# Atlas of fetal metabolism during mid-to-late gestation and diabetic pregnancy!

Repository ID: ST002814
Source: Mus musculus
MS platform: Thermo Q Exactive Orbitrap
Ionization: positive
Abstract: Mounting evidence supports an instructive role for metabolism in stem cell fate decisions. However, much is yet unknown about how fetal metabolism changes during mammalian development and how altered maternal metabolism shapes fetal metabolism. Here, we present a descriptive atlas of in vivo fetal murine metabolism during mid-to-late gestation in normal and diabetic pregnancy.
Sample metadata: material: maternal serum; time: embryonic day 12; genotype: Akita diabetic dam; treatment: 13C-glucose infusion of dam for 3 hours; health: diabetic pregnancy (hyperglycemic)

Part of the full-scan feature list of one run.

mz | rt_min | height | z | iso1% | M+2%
438.195 | 4.34 | 3.6e4 | - | - | -
316.150 | 4.34 | 3.3e4 | - | - | -
293.169 | 4.34 | 3.2e4 | - | - | -
85.027 | 4.34 | 3.1e4 | - | - | -
269.073 | 4.34 | 3.0e4 | - | - | -
178.085 | 4.34 | 2.8e4 | - | - | -
144.079 | 4.34 | 2.2e4 | - | - | -
203.081 | 4.34 | 2.2e4 | - | - | -
314.135 | 4.34 | 2.1e4 | - | - | -
269.123 | 4.34 | 2.1e4 | - | - | -
452.320 | 4.34 | 2.0e4 | - | - | -
144.124 | 4.34 | 2.0e4 | - | - | -
132.096 | 4.40 | 2.8e5 | - | - | -
132.107 | 4.40 | 2.6e5 | - | - | -
217.067 | 4.40 | 1.9e5 | - | - | -
197.113 | 4.40 | 1.8e5 | - | - | -
221.091 | 4.40 | 1.1e5 | - | - | -
132.094 | 4.40 | 1.0e5 | - | - | -
618.389 | 4.40 | 8.0e4 | 1 | 33 | -
212.058 | 4.40 | 6.0e4 | - | - | -
168.076 | 4.40 | 5.2e4 | - | - | -
492.232 | 4.40 | 4.4e4 | - | - | -
413.372 | 4.40 | 3.9e4 | - | - | -
200.175 | 4.40 | 2.9e4 | - | - | -
312.146 | 4.40 | 2.4e4 | - | - | -
326.180 | 4.40 | 2.3e4 | - | - | -
258.094 | 4.40 | 2.1e4 | - | - | -
204.083 | 4.45 | 8.5e4 | - | - | -
144.148 | 4.45 | 8.4e4 | - | - | -
144.096 | 4.45 | 6.2e4 | - | - | -
144.097 | 4.45 | 5.2e4 | - | - | -
145.049 | 4.45 | 4.7e4 | - | - | -
192.065 | 4.45 | 4.4e4 | - | - | -
267.133 | 4.45 | 2.7e4 | - | - | -
161.092 | 4.45 | 2.4e4 | - | - | -
136.075 | 4.45 | 2.0e4 | - | - | -
144.126 | 4.45 | 1.6e4 | - | - | -
76.076 | 4.51 | 3.5e5 | - | - | -
204.200 | 4.51 | 3.4e5 | 1 | 9 | -
204.114 | 4.51 | 2.7e5 | - | - | -
117.139 | 4.51 | 1.8e5 | - | - | -
341.155 | 4.51 | 1.3e5 | - | - | -
121.107 | 4.51 | 1.2e5 | - | - | -
205.120 | 4.51 | 1.0e5 | - | - | -
342.310 | 4.51 | 7.7e4 | - | - | -
121.037 | 4.51 | 7.6e4 | - | - | -
455.186 | 4.51 | 7.2e4 | - | - | -
121.056 | 4.51 | 6.9e4 | - | - | -
209.068 | 4.51 | 6.6e4 | - | - | -
204.160 | 4.51 | 4.9e4 | - | - | -
232.128 | 4.51 | 4.3e4 | - | - | -
439.183 | 4.51 | 4.1e4 | - | - | -
268.139 | 4.51 | 3.3e4 | - | - | -
420.178 | 4.51 | 3.3e4 | - | - | -
325.142 | 4.51 | 2.2e4 | - | - | -
277.094 | 4.51 | 2.0e4 | - | - | -
74.097 | 4.51 | 2.0e4 | - | - | -
120.102 | 4.51 | 1.9e4 | - | - | -
132.074 | 4.51 | 1.7e4 | - | - | -
231.073 | 4.56 | 1.0e5 | - | - | -
261.120 | 4.56 | 6.9e4 | - | - | -
173.128 | 4.56 | 4.1e4 | - | - | -
120.077 | 4.56 | 2.9e4 | - | - | -
146.108 | 4.56 | 2.3e4 | - | - | -
444.236 | 4.56 | 2.0e4 | - | - | -
132.060 | 4.61 | 3.1e5 | 1 | 11 | -
204.132 | 4.61 | 2.7e5 | - | - | -
204.130 | 4.61 | 1.6e5 | - | - | -
121.086 | 4.61 | 1.2e5 | - | - | -
121.058 | 4.61 | 1.1e5 | - | - | -
204.135 | 4.61 | 9.4e4 | - | - | -
85.028 | 4.61 | 9.2e4 | - | - | -
132.114 | 4.61 | 7.5e4 | - | - | -
204.147 | 4.61 | 7.4e4 | - | - | -
204.138 | 4.61 | 5.8e4 | - | - | -
121.076 | 4.61 | 5.3e4 | - | - | -
144.146 | 4.61 | 4.2e4 | - | - | -
219.096 | 4.61 | 4.1e4 | - | - | -
154.083 | 4.61 | 3.5e4 | - | - | -
152.070 | 4.61 | 3.0e4 | - | - | -
360.067 | 4.61 | 2.8e4 | - | - | -
241.078 | 4.61 | 2.8e4 | - | - | -
318.164 | 4.61 | 2.7e4 | - | - | -
303.226 | 4.61 | 2.4e4 | - | - | -
222.107 | 4.61 | 2.1e4 | - | - | -
325.178 | 4.61 | 1.3e4 | - | - | -
204.091 | 4.66 | 3.4e5 | - | - | -
204.198 | 4.66 | 2.9e5 | - | - | -
204.043 | 4.66 | 2.3e5 | 1 | 16 | -
201.195 | 4.66 | 1.2e5 | - | - | -
132.091 | 4.66 | 8.3e4 | - | - | -
164.091 | 4.66 | 5.4e4 | - | - | -
263.195 | 4.66 | 4.4e4 | - | - | -
212.174 | 4.66 | 4.3e4 | - | - | -
133.121 | 4.66 | 3.7e4 | - | - | -
768.395 | 4.66 | 2.8e4 | - | - | -
86.088 | 4.66 | 1.8e4 | - | - | -
445.146 | 4.66 | 1.7e4 | - | - | -
83.061 | 4.66 | 1.3e4 | - | - | -
370.232 | 4.72 | 2.2e5 | 1 | 21 | -
